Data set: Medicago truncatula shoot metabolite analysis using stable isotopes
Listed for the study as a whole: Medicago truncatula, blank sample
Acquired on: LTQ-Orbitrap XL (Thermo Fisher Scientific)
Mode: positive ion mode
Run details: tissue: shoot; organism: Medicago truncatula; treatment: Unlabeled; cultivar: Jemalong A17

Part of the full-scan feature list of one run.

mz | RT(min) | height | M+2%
296.244 | 24.49 | 1.5e5 | -
446.203 | 24.49 | 1.4e5 | -
254.066 | 24.49 | 1.1e5 | -
713.304 | 24.53 | 2.4e5 | -
682.262 | 24.56 | 2.6e5 | 21
405.130 | 24.56 | 1.6e5 | -
538.250 | 24.56 | 1.5e5 | -
533.130 | 24.56 | 1.1e5 | -
412.218 | 24.60 | 3.8e5 | -
440.250 | 24.60 | 1.8e5 | -
563.140 | 24.60 | 1.6e5 | -
417.174 | 24.60 | 1.6e5 | -
497.171 | 24.60 | 1.4e5 | -
359.171 | 24.60 | 1.0e5 | -
534.219 | 24.60 | 1.0e5 | -
395.192 | 24.63 | 5.2e5 | -
193.159 | 24.63 | 4.6e5 | -
416.192 | 24.63 | 3.6e5 | -
393.116 | 24.63 | 3.6e5 | -
1135.555 | 24.63 | 3.1e5 | -
377.181 | 24.63 | 2.7e5 | -
205.044 | 24.63 | 2.0e5 | -
934.466 | 24.63 | 1.3e5 | -
793.341 | 24.63 | 1.0e5 | -
346.045 | 24.63 | 9.8e4 | -
542.214 | 24.66 | 3.4e5 | -
973.466 | 24.66 | 2.7e5 | -
1270.608 | 24.66 | 2.1e5 | 24
1122.535 | 24.66 | 1.9e5 | -
1253.582 | 24.66 | 1.8e5 | -
1105.508 | 24.66 | 1.7e5 | -
874.445 | 24.66 | 1.5e5 | -
698.412 | 24.66 | 1.5e5 | -
681.385 | 24.66 | 1.1e5 | -
519.332 | 24.66 | 1.1e5 | -
646.268 | 24.66 | 1.1e5 | -
335.161 | 24.69 | 4.1e5 | -
377.135 | 24.69 | 3.8e5 | -
380.219 | 24.69 | 2.6e5 | -
334.223 | 24.73 | 6.2e5 | -
311.147 | 24.73 | 4.9e5 | -
712.272 | 24.73 | 4.7e5 | 7
799.173 | 24.73 | 4.4e5 | -
253.144 | 24.73 | 3.9e5 | -
724.340 | 24.73 | 3.5e5 | -
748.324 | 24.73 | 3.4e5 | -
783.178 | 24.73 | 3.2e5 | -
271.154 | 24.73 | 2.1e5 | -
454.211 | 24.73 | 1.4e5 | -
404.320 | 24.73 | 1.1e5 | -
734.254 | 24.73 | 9.9e4 | -
436.218 | 24.76 | 5.3e5 | -
464.250 | 24.76 | 1.2e5 | -
1091.529 | 24.80 | 2.6e5 | -
1136.586 | 24.80 | 1.5e5 | -
592.203 | 24.80 | 1.1e5 | -
1400.635 | 24.80 | 1.0e5 | -
785.194 | 24.80 | 1.0e5 | -
793.316 | 24.84 | 5.6e5 | -
665.283 | 24.84 | 3.4e5 | -
352.233 | 24.84 | 3.2e5 | -
973.465 | 24.84 | 2.6e5 | -
1415.635 | 24.84 | 1.5e5 | 28
481.265 | 24.84 | 1.5e5 | -
452.213 | 24.84 | 1.3e5 | -
562.193 | 24.88 | 5.5e5 | -
647.272 | 24.88 | 4.8e5 | -
490.229 | 24.88 | 2.6e5 | -
1138.566 | 24.88 | 1.9e5 | -
1121.576 | 24.88 | 1.8e5 | -
473.203 | 24.88 | 1.6e5 | -
684.251 | 24.88 | 1.3e5 | -
723.288 | 24.88 | 1.2e5 | -
1121.539 | 24.88 | 1.2e5 | -
308.207 | 24.88 | 1.1e5 | -
322.150 | 24.88 | 1.0e5 | -
377.181 | 24.92 | 1.6e5 | -
438.234 | 24.92 | 1.1e5 | -
603.214 | 24.96 | 1.4e5 | -
447.093 | 25.00 | 5.0e5 | -
1430.682 | 25.00 | 4.4e5 | 38
735.256 | 25.00 | 3.2e5 | 6
1407.606 | 25.00 | 2.4e5 | 33
519.332 | 25.00 | 1.8e5 | -
571.277 | 25.00 | 1.4e5 | -
929.475 | 25.00 | 1.2e5 | -
548.201 | 25.00 | 1.1e5 | -
153.959 | 25.00 | 1.0e5 | -
409.207 | 25.04 | 4.2e5 | -
426.234 | 25.04 | 3.3e5 | -
867.299 | 25.04 | 2.5e5 | -
1061.518 | 25.04 | 2.3e5 | 16
454.265 | 25.04 | 1.9e5 | -
1386.125 | 25.04 | 1.8e5 | -
353.145 | 25.04 | 1.4e5 | -
720.275 | 25.04 | 1.3e5 | -
1403.153 | 25.04 | 1.3e5 | -
431.189 | 25.04 | 1.2e5 | -
335.134 | 25.04 | 9.8e4 | -
341.139 | 25.08 | 2.5e5 | -
388.161 | 25.08 | 1.1e5 | -
624.229 | 25.12 | 6.4e5 | -
606.277 | 25.12 | 2.8e5 | -
1122.535 | 25.12 | 1.8e5 | -
1432.660 | 25.12 | 1.4e5 | 36
727.295 | 25.12 | 1.3e5 | -
471.244 | 25.15 | 6.7e5 | -
177.149 | 25.15 | 3.1e5 | -
226.078 | 25.15 | 1.5e5 | -
415.182 | 25.15 | 1.2e5 | -
555.197 | 25.15 | 1.1e5 | -
589.250 | 25.15 | 9.7e4 | -
368.192 | 25.19 | 3.6e5 | -
712.272 | 25.22 | 4.7e5 | 6
743.315 | 25.22 | 3.7e5 | -
481.205 | 25.22 | 2.6e5 | -
504.281 | 25.22 | 2.3e5 | -
175.148 | 25.22 | 2.1e5 | -
533.235 | 25.22 | 2.0e5 | -
516.208 | 25.22 | 1.8e5 | -
915.364 | 25.22 | 1.1e5 | -
308.207 | 25.22 | 9.8e4 | -
563.140 | 25.26 | 5.1e5 | -
572.292 | 25.26 | 3.6e5 | -
490.229 | 25.26 | 1.8e5 | -
555.266 | 25.26 | 1.4e5 | -
874.336 | 25.26 | 9.9e4 | -
1166.634 | 25.30 | 1.0e5 | -
1240.598 | 25.30 | 1.0e5 | -
719.279 | 25.33 | 4.9e5 | -
1399.604 | 25.33 | 4.8e5 | 27
1267.561 | 25.33 | 4.0e5 | -
447.093 | 25.33 | 3.2e5 | -
1444.661 | 25.33 | 2.7e5 | 32
1135.518 | 25.33 | 2.6e5 | -
1421.586 | 25.33 | 1.2e5 | -
439.197 | 25.37 | 4.9e5 | -
525.364 | 25.37 | 3.2e5 | -
990.492 | 25.37 | 2.9e5 | -
248.081 | 25.37 | 2.4e5 | -
468.281 | 25.37 | 2.4e5 | -
191.143 | 25.37 | 2.0e5 | -
913.408 | 25.37 | 1.7e5 | -
495.155 | 25.37 | 1.2e5 | -
209.154 | 25.37 | 1.2e5 | -
421.186 | 25.37 | 1.0e5 | -
1018.523 | 25.37 | 9.9e4 | -
646.268 | 25.40 | 3.9e5 | -
735.256 | 25.40 | 3.2e5 | 8
1275.564 | 25.40 | 1.9e5 | 23
552.172 | 25.40 | 1.8e5 | -
535.145 | 25.40 | 1.4e5 | -
538.229 | 25.40 | 1.1e5 | -
540.198 | 25.40 | 1.1e5 | -
139.287 | 25.40 | 1.0e5 | -
929.476 | 25.44 | 2.4e5 | 15
624.251 | 25.44 | 1.3e5 | -
797.433 | 25.44 | 1.2e5 | -
1061.518 | 25.48 | 2.3e5 | 19
501.322 | 25.48 | 1.6e5 | -
842.454 | 25.48 | 1.1e5 | -
1430.682 | 25.52 | 4.9e5 | 29
1166.597 | 25.52 | 3.7e5 | 23
603.214 | 25.52 | 3.6e5 | -
1407.606 | 25.52 | 1.7e5 | 32
867.299 | 25.52 | 1.6e5 | -
450.270 | 25.52 | 1.4e5 | -
580.247 | 25.52 | 1.3e5 | -
1143.521 | 25.52 | 1.2e5 | -
808.397 | 25.52 | 1.0e5 | -
542.214 | 25.56 | 1.5e5 | -
478.302 | 25.56 | 9.6e4 | -
874.241 | 25.60 | 2.5e5 | -
851.166 | 25.60 | 1.7e5 | -
252.217 | 25.60 | 1.4e5 | -
727.320 | 25.60 | 1.3e5 | -
1135.518 | 25.63 | 4.5e5 | 20
1312.619 | 25.63 | 3.9e5 | 28
1267.561 | 25.63 | 3.2e5 | 24
653.258 | 25.63 | 2.7e5 | -
566.318 | 25.63 | 2.0e5 | -
1289.543 | 25.63 | 1.4e5 | -
538.287 | 25.63 | 1.2e5 | -
521.260 | 25.67 | 5.0e5 | -
975.518 | 25.67 | 2.4e5 | 18
726.298 | 25.67 | 2.1e5 | -
503.250 | 25.67 | 1.4e5 | -
474.234 | 25.71 | 5.0e5 | -
479.190 | 25.71 | 2.9e5 | -
1149.534 | 25.71 | 1.5e5 | -
1275.564 | 25.75 | 3.2e5 | 26
266.103 | 25.75 | 2.3e5 | -
439.197 | 25.75 | 2.2e5 | -
735.256 | 25.75 | 2.1e5 | -
139.287 | 25.75 | 1.7e5 | -
141.179 | 25.75 | 1.4e5 | -
311.161 | 25.75 | 1.1e5 | -
1105.508 | 25.79 | 5.2e5 | 21
1237.550 | 25.79 | 5.2e5 | 28
1282.608 | 25.79 | 5.0e5 | -
973.466 | 25.79 | 2.8e5 | -
638.252 | 25.79 | 2.5e5 | -
1259.532 | 25.79 | 1.9e5 | -
1271.110 | 25.79 | 1.7e5 | -
841.423 | 25.79 | 1.4e5 | -
695.365 | 25.79 | 1.4e5 | -
1135.518 | 25.83 | 5.0e5 | 20
481.205 | 25.83 | 1.8e5 | -
523.348 | 25.83 | 1.0e5 | -
1180.576 | 25.86 | 4.1e5 | 23
821.155 | 25.86 | 3.1e5 | 10
814.220 | 25.86 | 2.6e5 | -
442.302 | 25.86 | 2.5e5 | -
414.270 | 25.86 | 2.1e5 | -
530.318 | 25.86 | 1.9e5 | -
507.242 | 25.86 | 1.9e5 | -
587.236 | 25.86 | 1.3e5 | -
397.244 | 25.86 | 1.3e5 | -
785.194 | 25.86 | 1.3e5 | -
1157.500 | 25.86 | 1.2e5 | -
274.202 | 25.86 | 1.1e5 | -
439.577 | 25.86 | 1.1e5 | -
485.260 | 25.89 | 2.5e5 | -
177.149 | 25.89 | 1.3e5 | -
929.476 | 25.93 | 2.9e5 | 13
1207.576 | 25.93 | 1.5e5 | -
488.271 | 25.93 | 1.5e5 | -
631.263 | 25.96 | 3.6e5 | -
959.486 | 25.96 | 3.1e5 | 18
1245.553 | 25.96 | 2.5e5 | 20
137.845 | 25.96 | 1.3e5 | -
1061.518 | 25.96 | 1.1e5 | -
651.776 | 25.96 | 1.0e5 | -
1166.597 | 26.00 | 6.8e5 | 21
603.214 | 26.00 | 4.4e5 | -
580.247 | 26.00 | 3.3e5 | -
1143.521 | 26.00 | 2.6e5 | 18
683.401 | 26.00 | 2.2e5 | -
503.337 | 26.00 | 2.1e5 | -
521.348 | 26.00 | 1.4e5 | -
650.270 | 26.00 | 1.4e5 | -
1306.644 | 26.00 | 1.3e5 | -
700.428 | 26.00 | 1.0e5 | -
989.497 | 26.00 | 1.0e5 | -
441.161 | 26.00 | 1.0e5 | -
357.155 | 26.04 | 4.7e5 | -
474.234 | 26.04 | 3.5e5 | -
486.255 | 26.04 | 3.3e5 | -
335.161 | 26.04 | 3.0e5 | -
253.144 | 26.04 | 2.3e5 | -
271.154 | 26.04 | 2.2e5 | -
235.133 | 26.04 | 1.7e5 | -
439.197 | 26.04 | 1.2e5 | -
514.287 | 26.04 | 1.2e5 | -
665.283 | 26.04 | 1.1e5 | -
436.218 | 26.07 | 6.8e5 | -
464.250 | 26.07 | 3.0e5 | -
479.189 | 26.07 | 1.7e5 | -
191.143 | 26.07 | 1.4e5 | -
441.174 | 26.07 | 1.3e5 | -
503.269 | 26.07 | 1.3e5 | -
1006.487 | 26.07 | 1.2e5 | -
419.192 | 26.07 | 1.0e5 | -
1127.490 | 26.11 | 6.2e5 | 16
695.365 | 26.11 | 6.0e5 | 9
971.450 | 26.11 | 3.2e5 | -
827.407 | 26.11 | 2.3e5 | -
677.354 | 26.11 | 2.3e5 | -
124.838 | 26.11 | 1.8e5 | -
592.744 | 26.11 | 1.8e5 | -
631.349 | 26.11 | 1.6e5 | -
996.409 | 26.11 | 1.6e5 | 20
988.476 | 26.11 | 1.4e5 | -
1143.454 | 26.11 | 1.1e5 | -
223.133 | 26.11 | 1.0e5 | -
1018.524 | 26.11 | 1.0e5 | -
572.231 | 26.15 | 6.9e5 | -
476.250 | 26.15 | 6.8e5 | -
841.423 | 26.15 | 5.9e5 | 14
124.726 | 26.15 | 3.1e5 | -
504.281 | 26.15 | 2.4e5 | -
459.223 | 26.15 | 2.4e5 | -
481.205 | 26.15 | 1.2e5 | -
175.148 | 26.15 | 9.8e4 | -
663.267 | 26.15 | 9.7e4 | -
353.145 | 26.18 | 6.0e5 | -
454.265 | 26.18 | 5.6e5 | -
1166.561 | 26.18 | 3.5e5 | 18
1149.534 | 26.18 | 2.7e5 | -
431.189 | 26.18 | 2.4e5 | -
335.134 | 26.18 | 1.8e5 | -
519.114 | 26.18 | 1.2e5 | -
975.518 | 26.18 | 1.2e5 | -
1121.576 | 26.18 | 9.6e4 | -
517.265 | 26.22 | 9.7e4 | -
123.173 | 26.30 | 6.4e5 | -
929.476 | 26.30 | 5.6e5 | 16
121.281 | 26.30 | 4.0e5 | -
123.285 | 26.30 | 3.5e5 | -
651.375 | 26.30 | 3.4e5 | -
1110.502 | 26.30 | 2.8e5 | -
1109.058 | 26.30 | 2.3e5 | -
106.610 | 26.30 | 2.3e5 | -
121.393 | 26.30 | 2.2e5 | -
441.161 | 26.30 | 1.8e5 | -
681.386 | 26.30 | 1.7e5 | -
945.470 | 26.30 | 1.7e5 | -
573.204 | 26.30 | 1.6e5 | -
1004.544 | 26.30 | 1.6e5 | -
279.108 | 26.30 | 1.5e5 | -
941.476 | 26.30 | 1.4e5 | -
106.721 | 26.30 | 1.2e5 | -
123.396 | 26.30 | 1.1e5 | -
126.288 | 26.34 | 2.0e5 | -
611.365 | 26.34 | 1.8e5 | -
126.399 | 26.34 | 1.1e5 | -
352.233 | 26.37 | 2.0e5 | -
486.255 | 26.41 | 4.7e5 | -
695.365 | 26.41 | 3.9e5 | -
469.229 | 26.41 | 2.7e5 | -
514.287 | 26.41 | 2.3e5 | -
442.265 | 26.41 | 1.7e5 | -
677.354 | 26.41 | 1.6e5 | -
1115.533 | 26.41 | 1.5e5 | -
110.055 | 26.41 | 1.5e5 | -
457.208 | 26.41 | 1.3e5 | -
973.465 | 26.45 | 4.9e5 | -
841.423 | 26.45 | 3.8e5 | -
995.447 | 26.45 | 3.2e5 | -
827.407 | 26.45 | 1.1e5 | -
631.349 | 26.45 | 1.0e5 | -
1105.544 | 26.49 | 3.0e5 | 17
606.349 | 26.49 | 3.0e5 | -
679.298 | 26.49 | 1.7e5 | -
468.245 | 26.49 | 1.4e5 | -
440.213 | 26.49 | 1.2e5 | -
634.381 | 26.49 | 1.1e5 | -
624.230 | 26.53 | 5.0e5 | -
652.261 | 26.53 | 1.3e5 | -
1386.656 | 26.53 | 1.2e5 | -
768.330 | 26.53 | 1.1e5 | -
647.272 | 26.57 | 2.9e5 | -
813.428 | 26.61 | 6.6e5 | 12
501.322 | 26.61 | 6.3e5 | 4
108.502 | 26.61 | 4.4e5 | -
1043.439 | 26.61 | 4.2e5 | 17
681.386 | 26.61 | 3.8e5 | -
651.375 | 26.61 | 3.7e5 | -
106.610 | 26.61 | 3.4e5 | -
499.220 | 26.61 | 3.1e5 | -
519.734 | 26.61 | 3.0e5 | -
455.316 | 26.61 | 3.0e5 | -
108.613 | 26.61 | 2.3e5 | -
441.161 | 26.61 | 2.0e5 | -
106.721 | 26.61 | 1.7e5 | -
540.247 | 26.61 | 1.3e5 | -
111.616 | 26.61 | 1.2e5 | -
978.460 | 26.61 | 1.2e5 | -
1237.587 | 26.61 | 1.1e5 | -
647.380 | 26.61 | 1.0e5 | -
605.369 | 26.61 | 9.7e4 | -
163.133 | 26.64 | 3.1e5 | -
992.416 | 26.64 | 2.7e5 | -
526.229 | 26.64 | 2.6e5 | -
829.184 | 26.64 | 1.9e5 | -
554.260 | 26.64 | 1.0e5 | -
1018.487 | 26.68 | 3.2e5 | -
302.197 | 26.68 | 3.1e5 | -
708.345 | 26.68 | 1.6e5 | -
1001.461 | 26.68 | 1.6e5 | 27
1122.535 | 26.68 | 1.0e5 | -
609.349 | 26.72 | 3.1e5 | -
626.376 | 26.72 | 1.2e5 | -
606.350 | 26.76 | 3.5e5 | -
844.231 | 26.76 | 1.5e5 | -
526.219 | 26.76 | 1.5e5 | -
563.141 | 26.76 | 1.4e5 | -
649.288 | 26.76 | 1.2e5 | -
485.312 | 26.76 | 1.2e5 | -
551.213 | 26.76 | 1.2e5 | -
305.248 | 26.76 | 1.1e5 | -
821.155 | 26.76 | 1.1e5 | -
634.381 | 26.80 | 1.7e5 | -
1009.463 | 26.83 | 4.6e5 | 16
825.428 | 26.83 | 4.3e5 | 8
513.218 | 26.83 | 3.0e5 | -
111.612 | 26.83 | 2.1e5 | -
1194.556 | 26.83 | 1.6e5 | 25
830.346 | 26.83 | 1.3e5 | -
550.323 | 26.83 | 1.1e5 | -
111.724 | 26.83 | 1.1e5 | -
109.720 | 26.83 | 1.1e5 | -
522.292 | 26.87 | 3.3e5 | -
1400.635 | 26.87 | 3.1e5 | 30
582.256 | 26.87 | 1.7e5 | -
1136.550 | 26.87 | 9.8e4 | -
663.267 | 26.91 | 4.0e5 | -
484.240 | 26.91 | 2.7e5 | -
512.271 | 26.91 | 1.7e5 | -
631.277 | 26.95 | 2.2e5 | -
